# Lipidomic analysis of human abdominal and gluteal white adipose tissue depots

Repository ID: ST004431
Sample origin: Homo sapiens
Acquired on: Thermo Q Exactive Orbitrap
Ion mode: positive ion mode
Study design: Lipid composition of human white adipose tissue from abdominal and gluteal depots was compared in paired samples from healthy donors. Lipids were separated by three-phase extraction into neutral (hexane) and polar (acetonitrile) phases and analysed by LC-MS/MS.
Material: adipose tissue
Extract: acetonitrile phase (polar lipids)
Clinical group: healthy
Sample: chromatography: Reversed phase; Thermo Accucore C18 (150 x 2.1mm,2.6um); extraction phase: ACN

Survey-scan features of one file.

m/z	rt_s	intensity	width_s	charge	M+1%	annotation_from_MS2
562.3752	77	1.1e6	8	-	-	C32H52NO7+
387.1941	77	1.0e6	11	-	-
307.2487	77	7.0e5	8	-	-
338.2473	77	6.4e5	11	1	24
343.2960	77	6.0e5	13	-	-	C19H39N2O3+
514.8623	80	6.8e5	19	2	80
288.2905	82	1.7e6	13	1	16	C17H38NO2+
327.0788	82	1.0e6	11	-	-
510.3190	85	2.1e6	8	-	-
304.3005	85	1.8e6	14	1	21	C21H38N [M]+
515.2743	85	1.5e6	8	-	-
538.3503	85	8.6e5	8	-	-
294.2071	91	1.3e7	8	1	19	C17H28NO3+
322.2383	91	8.9e6	8	1	21
277.1805	91	1.5e6	8	-	-
365.1368	93	1.3e6	11	-	-
388.2126	93	1.2e6	11	-	-
343.1548	93	6.6e5	11	-	-	C20H23O5+
437.3749	96	8.0e5	11	-	-
346.3321	98	8.1e6	13	1	20	C20H44NO3+
267.1960	98	7.4e5	11	1	18	C16H27O3+
302.3056	101	1.4e8	11	1	19
358.2019	101	7.7e6	11	1	20	C21H28NO4+
288.2540	101	6.9e6	8	1	16	Lauryl diethanolamide, C16H33NO3 [M+H]+
313.1438	101	5.9e6	11	-	-
335.1259	101	5.2e6	11	-	-
351.0999	101	2.7e6	11	-	-
346.3133	101	2.6e6	11	1	23
310.2357	101	1.4e6	8	-	-
256.3004	101	9.7e5	8	-	-
345.3168	101	7.1e5	11	-	-
672.3871	104	1.3e6	8	-	-
258.2798	109	1.2e7	11	1	17
328.3217	109	8.5e5	13	1	19	C20H42NO2+
608.3917	109	6.7e5	11	-	-
301.1417	112	1.2e7	8	1	17
279.1598	112	7.1e6	8	1	17	C16H23O4+
324.2175	112	2.8e6	13	1	20
267.1726	112	2.4e6	11	1	12	C12H28O4P+
317.1157	112	1.5e6	8	-	-
314.3424	112	6.3e5	11	-	-
468.3909	112	5.8e5	13	1	28
318.3009	115	1.3e7	11	1	18
300.2905	115	1.6e6	11	1	17
399.2517	117	1.5e6	11	-	-
273.2545	128	1.5e6	8	-	-	C15H33N2O2+
332.3320	128	6.8e5	11	1	24	C23H42N [M]+
288.2541	131	1.7e6	11	1	18	C16H34NO3+
658.4082	131	7.8e5	8	-	-
678.4807	133	9.3e5	11	1	40
354.3376	133	6.6e5	19	1	25	C22H44NO2+
634.4544	136	1.7e6	11	1	36	Nonoxynol-9, C33H60O10 [M+NH4]+
590.4280	139	2.1e6	14	1	37
544.3415	142	2.2e6	13	1	33	LPC 20:4, C28H50NO7P [M+H]+
425.2158	142	8.9e5	11	1	22
403.2338	142	7.5e5	11	-	-
258.2434	144	4.6e6	11	1	16	C15H32NO2+
546.4017	144	2.5e6	11	1	33	C29H56NO8+
502.3753	147	2.8e6	13	1	31
520.3413	150	3.5e6	13	1	30	LPC 18:2, C26H50NO7P [M+H]+
326.3788	150	1.9e6	16	1	24	C22H48N [M]+
502.2944	150	1.1e6	13	1	30
368.2804	150	7.9e5	11	-	-
688.5223	150	6.8e5	13	1	37
281.2958	150	5.5e5	11	-	-
458.3488	152	2.4e6	11	1	29
398.2336	155	3.2e6	11	1	26
414.3224	155	1.8e6	11	1	25
644.4960	155	1.0e6	13	1	36
374.3637	155	7.6e5	11	-	-
330.3373	158	1.4e7	11	1	21	C20H44NO2+
600.4697	158	1.4e6	11	1	34	C30H66NO10+
730.4656	158	5.9e5	13	-	-
370.2961	160	1.0e6	11	1	21	C21H40NO4+
343.2039	160	8.4e5	8	-	-	C18H32O4P+
410.2911	160	7.8e5	13	1	27
396.3118	160	7.7e5	11	1	27
316.2854	160	5.6e5	11	-	-
556.4434	163	1.7e6	13	1	33
398.3275	163	1.7e6	13	1	25
512.4172	166	1.8e6	13	1	28	C26H58NO8+
356.3531	168	5.8e6	11	1	22
448.4160	168	2.0e6	8	1	32	C29H54NO2+
342.3738	168	1.1e6	11	1	23
443.4219	168	7.2e5	13	1	29	C26H55N2O3+
746.4604	171	4.2e6	11	1	45
468.3908	171	2.4e6	11	1	26
751.4169	171	1.8e6	8	1	43
600.4696	171	1.3e6	11	-	-	C30H62O10 [M+NH4]+
286.3111	171	1.2e6	11	-	-
774.4915	171	9.2e5	11	1	50
767.3878	171	8.6e5	11	-	-
730.4655	176	1.6e7	8	1	45	C40H64N3O9+
758.4963	176	4.1e6	8	1	47
424.3642	176	3.9e6	13	1	24
251.0473	176	7.2e5	13	1	14
400.3430	176	5.7e5	11	-	-	CAR 16:0, C23H45NO4 [M+H]+
735.4205	179	7.6e6	11	1	46
751.3934	179	4.2e6	11	1	42
372.3480	179	2.0e6	13	1	25
